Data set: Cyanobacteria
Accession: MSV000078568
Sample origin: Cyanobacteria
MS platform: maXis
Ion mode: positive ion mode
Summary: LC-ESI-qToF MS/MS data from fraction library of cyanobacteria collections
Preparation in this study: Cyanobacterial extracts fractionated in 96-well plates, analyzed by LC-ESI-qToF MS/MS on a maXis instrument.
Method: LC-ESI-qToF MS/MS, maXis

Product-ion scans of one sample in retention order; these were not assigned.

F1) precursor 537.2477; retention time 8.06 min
Main peaks (over 10%): 509.2532	510.2451	537.2484 | Other peaks (up to 10%): 133.0849	225.0426	230.9470	243.1210	295.2209	311.1401	327.1989	390.1874	402.0710	407.1915	409.2373	409.3148	422.2039	435.2278	436.2229	437.2330	449.1983	450.8424	455.0104	465.2567	480.4604	482.2900	498.4958	508.2242	524.4523

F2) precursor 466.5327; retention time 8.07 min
Main peaks (over 10%): 105.0680	127.0151	157.1221	212.2029	324.0253	427.8578	436.2226	466.5316 | Other peaks (up to 10%): 98.9813	107.0933	145.0586	147.0454	156.1386	163.1489	183.0337	186.9262	242.2870	250.0086	294.0627	296.0045	386.2189	410.2415	410.7738	446.7736	448.1671	450.4115

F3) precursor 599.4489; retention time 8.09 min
Main peaks (over 10%): 521.3344	599.4477 | Other peaks (up to 10%): 141.0145	168.1259	198.9591	212.7498	213.2058	238.1811	264.1510	306.2480	314.2690	315.1977	348.2844	364.2532	399.2306	412.3486	430.9180	436.2268	479.2919	524.7897	528.8142	534.7027	555.2805	577.0377	593.9728	596.2980	596.3715	597.2418

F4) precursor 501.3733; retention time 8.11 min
Main peaks (over 10%): 226.9500	501.3733 | Other peaks (up to 10%): 129.0804	130.9754	156.1308	161.1392	210.1220	212.1956	265.1515	277.0564	300.1624	305.1658	314.2620	330.7125	356.9062	359.8300	364.8536	375.2636	419.1990	431.7861	434.9225	435.7572	440.9493	442.4887	445.7561	475.2092	493.2439	499.3183

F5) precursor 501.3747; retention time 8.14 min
Main peaks (over 10%): 226.9475	301.1631	501.3743 | Other peaks (up to 10%): 131.0847	136.9320	201.0927	212.2071	243.9409	306.1504	327.0704	340.2083	362.9550	378.9972	380.1721	381.2517	381.2944	400.2610	402.0349	404.8573	420.3283	434.2708	449.3348	466.3218	475.2957	481.2938	485.4113	496.7641	499.3694

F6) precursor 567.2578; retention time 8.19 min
Main peaks (over 10%): 285.2410	313.2725	567.2576 | Other peaks (up to 10%): 133.0887	226.9515	311.2536	312.2593	314.2751	339.2877	340.3003	350.7028	362.9288	430.9132	435.2154	449.2403	465.2342	476.2139	493.2551	495.2678	523.2687	524.2346	524.2734	544.1696	549.2453	549.4900	550.2549	550.4965	565.2805

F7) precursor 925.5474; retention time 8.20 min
Main peaks (over 10%): 922.0106	923.0092	924.0141 | Other peaks (up to 10%): 677.9735	789.9872	925.5558

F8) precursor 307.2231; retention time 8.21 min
Main peaks (over 10%): 137.1347	237.1347	305.1666	307.2249 | Other peaks (up to 10%): 93.0742	128.9560	245.0551	251.1619	254.8628	258.1300	273.1576	274.1782

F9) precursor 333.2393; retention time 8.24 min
Main peaks (over 10%): 313.2781	331.2231	333.2383 | Other peaks (up to 10%): 119.0813	129.0532	131.0824	133.0150	144.9930	158.9285	161.0785	163.1107	179.1021	189.2024	199.1140	220.9350	221.2251	241.2408	257.2450	263.1225	271.1746	273.8619	281.1259	288.1809	292.1442	301.7505	315.2151	324.1183	325.2013

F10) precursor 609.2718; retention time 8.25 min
Main peaks (over 10%): 136.1250	292.8965	333.2368	477.2256	500.2286	522.2255	531.2350	535.2317	550.2601	559.2373	560.2376	591.2620	594.2926	607.3971	609.2678 | Other peaks (up to 10%): 407.2234	411.3757	421.2386	459.2187	487.2328	489.2191	499.2103	499.2468	513.2722	551.2540	570.8746	591.0075	592.5327

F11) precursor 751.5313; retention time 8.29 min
Main peaks (over 10%): 497.3088	751.5308 | Other peaks (up to 10%): 109.1067	127.0353	161.0407	241.1143	247.2034	298.0043	328.0035	432.8496	469.2745	470.2702	475.3312	495.2930	500.3239	522.2304	523.3248	524.3353	616.9848	633.3519	659.7426	683.3329	683.3953	687.0997	706.1259	732.2952	748.5005	749.5016

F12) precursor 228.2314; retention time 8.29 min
Main peaks (over 10%): 204.1525	228.2313 | Other peaks (up to 10%): 154.0883	158.9637	188.0163	203.1414

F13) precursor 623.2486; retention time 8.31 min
Main peaks (over 10%): 477.2305	491.2088	536.2385	537.2392	563.2260	623.2474 | Other peaks (up to 10%): 226.9458	447.2997	457.2209	473.2372	480.2991	484.9207	492.2148	501.2238	502.2266	503.2028	507.8445	532.2066	537.3121	546.9684	547.2431	548.2415	549.2219	551.2631	552.2679	565.2726	592.8141	621.3579

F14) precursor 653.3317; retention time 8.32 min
Main peaks (over 10%): 239.1466	371.1611	421.2400	465.2285	522.2985	538.2570	565.2725	566.2908	580.3043	607.3342	608.3185	609.3336	610.3527	653.3326 | Other peaks (up to 10%): 147.1203	194.1165	203.1244	257.1335	289.1754	334.2401	339.1887	373.2422	480.2554	494.3275	582.3229	611.3570	650.3292	650.3766

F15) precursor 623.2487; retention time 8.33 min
Main peaks (over 10%): 536.2405	623.2506 | Other peaks (up to 10%): 226.9430	282.0311	446.2472	462.2120	475.2395	477.2259	478.2270	479.2448	491.2065	492.2094	492.2472	493.2049	493.2451	519.2347	521.2166	522.2101	537.2386	538.2530	545.2162	550.2114	551.2665	552.2579	563.2219	564.2268	565.2745	621.2280

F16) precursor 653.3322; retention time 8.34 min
Main peaks (over 10%): 465.2287	566.2900	567.2920	581.3104	609.3450	653.3338 | Other peaks (up to 10%): 273.0491	342.1494	356.1657	393.7771	400.2213	421.2307	449.2632	480.4733	507.2948	523.2892	538.2548	550.2407	556.7681	565.2808	578.2791	581.3558	590.8287	592.3439	607.3290	610.3414	610.8647	645.3997

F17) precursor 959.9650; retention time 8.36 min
Main peaks (over 10%): 959.9683 | Other peaks (up to 10%): 270.3065	308.1526	410.2534	438.8577	505.3043	520.2263	521.2598	549.4985	645.6575	755.5062	778.5298	781.5037	827.9430	839.9324	844.2930	865.3520	869.8192	879.7086	880.6533	887.1683	894.3618	902.9834	914.1540	916.9664	918.7211	955.6304	958.0055

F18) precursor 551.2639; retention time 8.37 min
Main peaks (over 10%): 463.2096	533.2535	534.2587	549.2555	549.5133	551.2609 | Other peaks (up to 10%): 235.9867	239.1569	243.1085	259.1319	269.0416	325.1475	447.2157	449.2549	450.1917	461.2336	464.2139	465.2264	473.2498	474.2419	476.2200	481.2498	485.1395	494.2741	516.2888	517.3521	521.1436	534.5137

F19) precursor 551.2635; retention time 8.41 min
Main peaks (over 10%): 533.2535	549.2462	551.2659 | Other peaks (up to 10%): 139.1183	142.1228	186.1298	220.9352	226.9475	240.1109	259.2442	288.9182	418.3396	421.2363	447.2147	460.2208	476.2090	478.2361	509.4874	513.3763	520.7441	523.2578	526.9942	527.4969	534.2500	536.9971	540.3507	548.3610	549.3398

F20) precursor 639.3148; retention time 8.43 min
Main peaks (over 10%): 465.2260	479.2463	552.2726	561.2521	562.2527	563.2596	637.3013	639.3163 | Other peaks (up to 10%): 151.1182	226.9495	233.1520	278.2901	329.1255	354.2453	478.2293	506.8493	531.2520	538.4971	547.2682	551.2659	553.2711	564.2914	565.2700	579.2927	581.2886	593.2745	617.8354	637.3955

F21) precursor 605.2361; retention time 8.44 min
Main peaks (over 10%): 226.9575	343.2106	409.1498	477.2419	485.2387	499.2068	500.2218	501.2242	529.2243	530.2173	531.2584	545.2242	546.2225	559.2883	561.2468	585.4663	603.4078	605.2401 | Other peaks (up to 10%): 115.0524	349.2025	457.4038	474.2366	475.2359	484.2327	488.8467	519.2510	525.1864	563.2822

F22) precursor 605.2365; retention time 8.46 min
Main peaks (over 10%): 602.5139	603.2241	603.4056	605.2371 | Other peaks (up to 10%): 128.9515	146.1201	158.9637	263.1233	307.3183	393.3548	447.4007	499.2133	500.2179	502.2379	502.7665	502.8870	503.2307	510.8181	517.6965	527.2083	528.2049	530.2157	543.1905	550.8106	561.2382	562.2473	603.0840	603.5066

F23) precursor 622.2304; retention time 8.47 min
Main peaks (over 10%): 164.9192	212.2043	247.0658	247.2034	350.9154	379.1950	412.1506	451.2190	465.2204	474.2434	489.1856	491.2065	494.2583	503.2482	521.2509	523.2325	526.8206	535.2300	536.2425	537.2593	538.2593	539.2505	564.2179	565.2469	578.8729	581.2817	605.2258	619.2142

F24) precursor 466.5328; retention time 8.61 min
Main peaks (over 10%): 466.5354 | Other peaks (up to 10%): 140.0706	140.9955	150.1362	171.1352	212.2035	219.0899	233.1214	238.1317	242.2899	243.0929	287.0771	304.7241	317.8957	329.2372	335.2265	373.0150	381.3293	391.2257	394.7135	398.8684	419.1823	441.5008	443.1542	448.7484	463.3607	464.3423	464.4453

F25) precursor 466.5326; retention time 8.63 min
Main peaks (over 10%): 466.5339 | Other peaks (up to 10%): 129.0690	183.0416	214.2502	216.0397	242.2819	249.2006	267.1416	285.0405	317.1970	322.1183	335.9448	349.3435	393.2676	407.2515	408.2683	410.7130	412.7242	433.7565	434.3371	458.7538	462.3502	463.3993	464.1765	464.2738

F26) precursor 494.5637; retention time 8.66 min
Main peaks (over 10%): 494.5631 | Other peaks (up to 10%): 97.1110	140.0329	170.1109	176.1629	194.9980	203.0249	220.9321	226.9504	243.2854	270.3143	288.0964	288.9145	291.9163	300.9178	308.0442	356.9059	362.9284	416.7125	420.1732	438.7826	441.2291

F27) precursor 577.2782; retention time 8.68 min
Main peaks (over 10%): 535.2704	575.4276	577.2798 | Other peaks (up to 10%): 176.9352	219.1342	226.9505	252.1281	252.1945	333.2472	419.2233	419.3740	433.2097	447.2082	461.2183	476.2578	504.2401	508.3063	514.4951	536.2739	542.3735	548.2453	549.2326	549.2849	562.5136	563.5292	565.6888	575.3545	575.5163

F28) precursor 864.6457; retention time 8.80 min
Main peaks (over 10%): 653.4481	862.4979	864.6424 | Other peaks (up to 10%): 217.0825	255.1266	307.2239	362.9171	447.2025	465.3123	504.4143	543.3989	643.4846	650.3744	659.4509	704.1805	736.4316	755.3940	755.7961	758.4521	776.3876	792.5903	793.4206	809.4294	819.3293	821.7523	845.4468	861.5960	862.6725

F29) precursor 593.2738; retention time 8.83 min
Main peaks (over 10%): 533.2491	534.2536	593.2736 | Other peaks (up to 10%): 142.9415	172.9889	238.1409	276.1095	295.1078	367.2675	375.1939	390.8597	391.1982	392.3051	402.0707	447.2153	461.2390	462.2457	463.2365	486.7583	491.2652	505.2140	506.2207	519.2324	548.2487	554.3472	590.3979	590.5160	591.3648

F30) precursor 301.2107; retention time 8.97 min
Main peaks (over 10%): 257.2475	258.2487	301.2108 | Other peaks (up to 10%): 95.0850	100.1220	111.1137	123.1133	127.1160	137.1370	139.9834	159.1468	173.1512	179.1713	187.1738	188.1663	230.9900	239.2378	240.2424	251.2407	259.2512	259.3241	263.8953	273.6939	275.2536	276.2610	279.2237	283.1652	294.2776
